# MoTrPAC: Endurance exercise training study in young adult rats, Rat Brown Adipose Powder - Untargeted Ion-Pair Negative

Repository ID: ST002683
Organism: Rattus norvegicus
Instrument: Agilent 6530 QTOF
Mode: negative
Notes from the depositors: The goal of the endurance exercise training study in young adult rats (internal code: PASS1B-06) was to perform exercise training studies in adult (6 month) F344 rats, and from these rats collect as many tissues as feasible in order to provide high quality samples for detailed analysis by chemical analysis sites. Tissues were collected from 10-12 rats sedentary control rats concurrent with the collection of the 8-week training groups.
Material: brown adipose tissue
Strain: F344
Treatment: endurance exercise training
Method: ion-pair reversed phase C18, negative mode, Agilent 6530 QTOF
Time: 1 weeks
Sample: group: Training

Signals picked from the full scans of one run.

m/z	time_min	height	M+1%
1037.934	1.05	3.5e3	-
1024.940	1.15	8.9e3	-
1122.917	1.15	6.6e3	-
765.077	1.15	6.5e3	-
329.085	1.15	4.9e3	-
195.125	1.15	4.5e3	-
236.066	1.17	6.6e3	-
405.079	1.17	5.8e3	-
239.078	1.22	6.1e3	-
74.025	1.22	6.0e3	-
286.978	1.23	5.6e3	-
339.064	1.25	4.5e3	-
1187.635	1.27	7.4e3	61
521.032	1.27	3.2e3	-
1140.264	1.28	4.8e3	-
299.104	1.28	3.8e3	-
394.106	1.28	2.4e3	-
432.129	1.28	2.3e3	-
364.092	1.30	9.2e3	-
286.061	1.30	5.8e3	-
304.071	1.30	5.2e3	-
468.139	1.30	4.7e3	-
595.148	1.30	3.2e3	-
81.955	1.30	2.3e3	-
325.126	1.32	8.0e3	15
1162.455	1.32	6.0e3	-
466.124	1.32	5.7e3	-
1158.571	1.32	2.7e3	-
111.948	1.32	2.3e3	-
118.052	1.33	9.2e3	-
427.128	1.33	7.4e3	-
174.090	1.33	6.8e3	-
291.045	1.33	4.6e3	-
131.082	1.33	4.6e3	-
1041.491	1.33	4.1e3	-
422.114	1.33	4.1e3	-
1073.393	1.33	4.0e3	-
298.115	1.33	3.5e3	-
89.025	1.33	2.8e3	-
708.223	1.33	2.5e3	-
112.053	1.33	2.0e3	-
333.178	1.35	8.9e3	-
458.194	1.35	8.1e3	-
166.030	1.35	7.0e3	-
1045.010	1.35	5.6e3	-
277.059	1.35	5.5e3	-
396.120	1.35	4.2e3	-
189.089	1.35	3.1e3	-
634.234	1.35	2.9e3	-
692.293	1.35	2.9e3	-
157.038	1.35	2.9e3	-
714.278	1.35	2.8e3	-
539.199	1.35	2.6e3	-
410.148	1.37	7.9e3	-
430.150	1.37	5.9e3	-
472.179	1.37	4.1e3	-
114.057	1.37	3.9e3	-
347.114	1.37	3.2e3	-
796.285	1.37	3.0e3	-
353.097	1.38	8.9e3	-
271.105	1.38	7.7e3	-
139.985	1.38	4.3e3	-
98.008	1.38	4.2e3	-
341.112	1.38	3.0e3	-
313.129	1.40	8.4e3	-
369.101	1.40	6.2e3	-
303.132	1.40	4.9e3	-
222.100	1.40	4.3e3	-
368.159	1.40	3.6e3	-
401.168	1.40	2.8e3	-
103.041	1.40	2.7e3	-
212.066	1.40	2.6e3	-
121.089	1.42	8.5e3	-
323.078	1.42	8.3e3	-
299.138	1.42	7.3e3	-
396.129	1.42	6.0e3	-
173.010	1.42	5.5e3	-
281.126	1.42	5.5e3	-
168.044	1.42	5.1e3	-
280.140	1.42	4.9e3	-
214.182	1.42	4.7e3	-
417.131	1.42	4.5e3	-
281.032	1.42	4.0e3	-
293.064	1.42	3.5e3	-
541.201	1.42	2.9e3	-
552.175	1.42	2.4e3	-
285.118	1.42	2.4e3	-
579.194	1.42	2.3e3	-
448.095	1.42	2.1e3	-
313.011	1.42	2.0e3	-
541.156	1.42	1.9e3	-
59.015	1.43	8.8e3	-
418.136	1.43	5.6e3	-
269.124	1.43	5.3e3	-
349.093	1.43	5.1e3	23
412.118	1.43	4.2e3	-
464.097	1.43	3.9e3	-
406.150	1.43	3.7e3	-
112.988	1.43	3.5e3	-
402.168	1.43	2.8e3	-
129.020	1.43	2.4e3	-
294.031	1.43	2.0e3	-
481.135	1.43	2.0e3	-
279.074	1.45	8.4e3	-
331.119	1.45	6.5e3	-
413.127	1.45	5.1e3	-
374.037	1.45	4.2e3	-
611.147	1.45	3.5e3	59
346.057	1.45	3.5e3	-
388.177	1.45	2.9e3	-
488.151	1.45	2.8e3	-
493.169	1.45	2.7e3	-
354.108	1.45	2.6e3	-
458.046	1.45	2.3e3	-
301.152	1.45	2.2e3	-
304.074	1.45	2.1e3	-
494.120	1.45	1.9e3	-
295.046	1.45	1.9e3	-
226.085	1.47	7.0e3	-
343.162	1.47	5.5e3	-
225.100	1.47	4.8e3	-
99.010	1.47	4.8e3	-
431.094	1.47	3.5e3	-
260.150	1.47	3.4e3	-
361.078	1.47	3.3e3	-
232.013	1.47	3.2e3	-
142.999	1.47	2.5e3	-
287.009	1.47	2.4e3	-
376.032	1.47	2.2e3	-
336.135	1.47	2.1e3	-
433.094	1.47	2.0e3	-
337.137	1.47	2.0e3	-
198.075	1.48	8.8e3	-
239.115	1.48	8.5e3	-
356.065	1.48	5.2e3	-
292.035	1.48	4.8e3	-
263.069	1.48	3.0e3	-
280.078	1.48	2.9e3	-
201.049	1.48	2.9e3	-
495.126	1.48	2.8e3	-
513.097	1.48	2.5e3	-
377.044	1.48	2.5e3	-
203.093	1.48	2.1e3	-
355.060	1.50	3.4e3	-
456.041	1.50	3.3e3	41
437.066	1.50	2.2e3	-
438.068	1.52	2.8e3	-
459.043	1.55	2.7e3	42
627.095	1.60	2.2e3	-
303.013	1.61	8.1e3	29
318.983	1.61	3.5e3	-
379.001	1.61	2.8e3	-
320.075	1.61	2.7e3	-
481.986	1.61	1.9e3	-
337.956	1.63	3.5e3	-
444.032	1.63	3.4e3	-
385.014	1.63	2.3e3	-
466.012	1.63	2.0e3	-
400.982	1.65	4.5e3	-
222.015	1.65	4.3e3	-
460.001	1.65	2.9e3	-
419.959	1.65	2.7e3	-
255.953	1.65	2.1e3	-
319.984	1.66	8.3e3	13
298.003	1.66	3.4e3	-
287.007	1.66	2.5e3	-
401.986	1.68	5.1e3	-
395.971	1.68	2.3e3	-
193.023	1.68	2.2e3	-
477.973	1.68	2.2e3	-
417.959	1.68	2.1e3	-
450.928	1.68	2.0e3	-
422.994	1.70	2.2e3	-
483.989	1.71	2.2e3	-
503.986	1.75	2.0e3	-
311.046	1.76	3.0e3	-
282.054	1.76	2.6e3	-
324.006	1.78	6.2e3	-
295.040	1.78	4.6e3	-
495.038	1.78	4.1e3	-
93.047	1.78	3.0e3	-
324.093	1.78	2.0e3	-
328.107	1.80	7.9e3	-
477.065	1.80	6.8e3	-
406.009	1.80	5.5e3	31
464.019	1.80	3.9e3	-
413.035	1.80	3.6e3	-
401.079	1.80	3.4e3	-
546.021	1.80	3.1e3	-
645.999	1.80	3.1e3	-
577.040	1.80	3.0e3	-
566.094	1.80	2.9e3	-
484.089	1.80	2.5e3	-
497.038	1.80	2.4e3	-
523.981	1.80	2.3e3	-
659.041	1.80	2.3e3	-
415.033	1.80	2.2e3	-
571.020	1.80	2.2e3	-
653.024	1.80	2.2e3	-
470.039	1.81	8.5e3	-
395.062	1.81	8.1e3	18
559.069	1.81	4.2e3	-
233.022	1.81	4.1e3	-
552.042	1.81	4.1e3	53
481.994	1.81	4.1e3	-
563.996	1.81	3.9e3	-
394.053	1.81	3.9e3	-
326.002	1.81	3.4e3	-
263.985	1.81	3.4e3	-
486.012	1.81	2.5e3	-
116.972	1.81	2.5e3	-
430.024	1.81	2.3e3	-
572.010	1.81	2.2e3	-
483.082	1.81	2.2e3	-
287.962	1.81	2.2e3	-
491.019	1.81	1.9e3	-
488.012	1.83	6.1e3	24
312.050	1.83	4.7e3	-
570.014	1.83	3.6e3	-
476.058	1.83	3.0e3	-
512.026	1.83	2.7e3	-
506.007	1.83	2.5e3	-
453.029	1.83	2.4e3	-
628.023	1.83	2.3e3	-
235.063	1.83	2.0e3	-
565.993	1.83	2.0e3	-
286.105	1.85	3.5e3	-
605.983	1.85	2.5e3	-
599.965	1.85	2.0e3	-
564.993	1.86	2.1e3	-
143.992	1.90	5.0e3	-
368.918	1.90	2.1e3	-
305.023	1.91	4.3e3	-
368.921	1.91	2.8e3	-
281.997	1.91	2.4e3	-
436.947	1.91	2.3e3	-
434.951	1.93	4.7e3	-
574.948	1.93	4.2e3	-
146.966	1.93	3.9e3	-
496.967	1.93	3.1e3	-
478.987	1.95	4.3e3	-
512.933	1.95	2.7e3	-
452.920	1.95	2.3e3	-
446.002	1.95	2.3e3	-
680.962	1.95	2.3e3	-
734.929	1.95	2.0e3	54
520.973	1.95	2.0e3	-
394.962	1.96	3.9e3	-
223.021	1.96	3.3e3	-
300.009	1.96	2.5e3	-
650.928	1.96	2.0e3	-
498.981	1.98	4.8e3	-
654.950	1.98	3.0e3	38
534.922	1.98	3.0e3	-
438.971	1.98	2.1e3	-
634.893	1.98	2.0e3	-
574.953	2.00	5.8e3	27
560.992	2.00	2.8e3	-
674.939	2.00	2.5e3	-
738.953	2.00	2.3e3	-
552.888	2.00	2.3e3	-
614.982	2.00	2.2e3	-
696.928	2.00	2.2e3	-
281.126	2.00	2.1e3	-
692.912	2.00	1.9e3	-
236.972	2.01	8.1e3	16
505.001	2.01	4.0e3	-
614.926	2.01	3.5e3	-
592.937	2.01	3.3e3	-
340.995	2.01	3.3e3	-
640.970	2.01	3.1e3	-
334.976	2.01	3.0e3	-
490.964	2.01	2.8e3	-
632.956	2.01	2.7e3	-
596.957	2.01	2.4e3	-
472.871	2.01	2.2e3	-
636.975	2.01	2.1e3	-
696.988	2.01	2.0e3	-
352.946	2.01	2.0e3	-
814.941	2.01	2.0e3	-
608.909	2.01	2.0e3	-
722.970	2.01	1.9e3	-
474.969	2.03	9.5e3	23
316.979	2.03	8.3e3	-
392.966	2.03	8.3e3	-
638.974	2.03	5.9e3	-
416.977	2.03	5.6e3	-
516.955	2.03	4.6e3	35
598.959	2.03	4.3e3	-
206.010	2.03	3.9e3	-
656.953	2.03	3.8e3	-
532.925	2.03	3.7e3	-
61.989	2.03	3.7e3	-
332.976	2.03	3.5e3	-
321.019	2.03	3.2e3	-
378.906	2.03	3.1e3	-
232.870	2.03	3.1e3	-
627.018	2.03	3.1e3	-
658.944	2.03	3.1e3	-
293.021	2.03	3.0e3	-
374.927	2.03	2.9e3	-
494.943	2.03	2.9e3	-
450.923	2.03	2.7e3	-
412.935	2.03	2.6e3	-
614.989	2.03	2.5e3	-
616.926	2.03	2.4e3	-
440.969	2.03	2.2e3	-
210.923	2.03	2.2e3	-
594.936	2.03	2.2e3	-
652.929	2.03	2.2e3	-
578.963	2.03	2.1e3	-
456.996	2.05	9.2e3	-
135.032	2.05	8.0e3	-
539.000	2.05	7.8e3	25
422.999	2.05	5.4e3	-
580.984	2.05	4.5e3	-
414.975	2.05	4.5e3	-
250.973	2.05	4.4e3	-
510.935	2.05	4.3e3	50
492.953	2.05	4.0e3	-
318.976	2.05	3.5e3	-
714.960	2.05	2.9e3	-
315.003	2.05	2.9e3	-
560.983	2.05	2.9e3	-
296.901	2.05	2.8e3	-
703.003	2.05	2.8e3	-
564.983	2.05	2.7e3	-
550.891	2.05	2.7e3	-
469.030	2.05	2.6e3	-
514.953	2.05	2.2e3	-
370.920	2.05	2.2e3	-
432.950	2.05	2.1e3	-
610.908	2.05	2.1e3	-
756.944	2.05	2.0e3	-
397.003	2.06	5.8e3	-
545.016	2.06	5.7e3	-
621.001	2.06	5.7e3	26
562.988	2.06	4.5e3	-
387.028	2.06	4.2e3	-
576.943	2.06	3.6e3	-
732.932	2.06	2.6e3	-
364.001	2.06	2.6e3	-
662.977	2.06	2.4e3	-
252.970	2.06	2.3e3	-
590.936	2.06	2.1e3	-
532.976	2.06	2.1e3	-
720.976	2.08	3.2e3	-
644.987	2.08	2.4e3	-
410.947	2.08	2.3e3	-
235.980	2.10	2.6e3	-
442.041	2.11	4.2e3	-
378.011	2.13	2.9e3	-
502.059	2.13	2.7e3	-
438.031	2.13	2.6e3	-
524.044	2.13	2.5e3	-
360.039	2.13	2.3e3	-
366.056	2.13	1.9e3	-
420.060	2.15	7.2e3	23
236.003	2.15	2.6e3	-
358.026	2.15	2.0e3	-
284.052	2.16	2.9e3	-
319.982	2.16	2.9e3	-
573.135	2.16	2.6e3	-
344.072	2.16	2.5e3	-
453.090	2.16	2.0e3	-
415.147	2.18	7.2e3	-
427.102	2.18	5.5e3	28
392.153	2.18	3.9e3	-
327.062	2.18	3.2e3	-
580.170	2.18	3.1e3	-
509.105	2.18	3.0e3	-
361.141	2.18	2.8e3	-
611.170	2.18	2.7e3	-
513.114	2.18	2.3e3	-
531.087	2.18	2.0e3	-
650.229	2.18	1.9e3	-
562.206	2.20	7.0e3	40
262.070	2.20	6.8e3	-
189.097	2.20	6.6e3	-
491.133	2.20	6.1e3	33
339.163	2.20	6.0e3	-
360.132	2.20	5.2e3	-
356.029	2.20	4.3e3	-
319.985	2.20	3.5e3	-
497.151	2.20	3.5e3	-
342.173	2.20	3.3e3	-
548.155	2.20	2.7e3	-
437.165	2.20	2.6e3	-
598.137	2.20	2.6e3	-
520.155	2.20	2.5e3	-
449.082	2.20	2.2e3	-
504.194	2.20	2.2e3	-
549.150	2.20	2.0e3	-
815.251	2.20	2.0e3	-
613.189	2.20	1.9e3	-
486.221	2.21	8.4e3	28
430.223	2.21	7.9e3	-
530.189	2.21	7.8e3	29
568.225	2.21	5.7e3	-
498.175	2.21	5.6e3	-
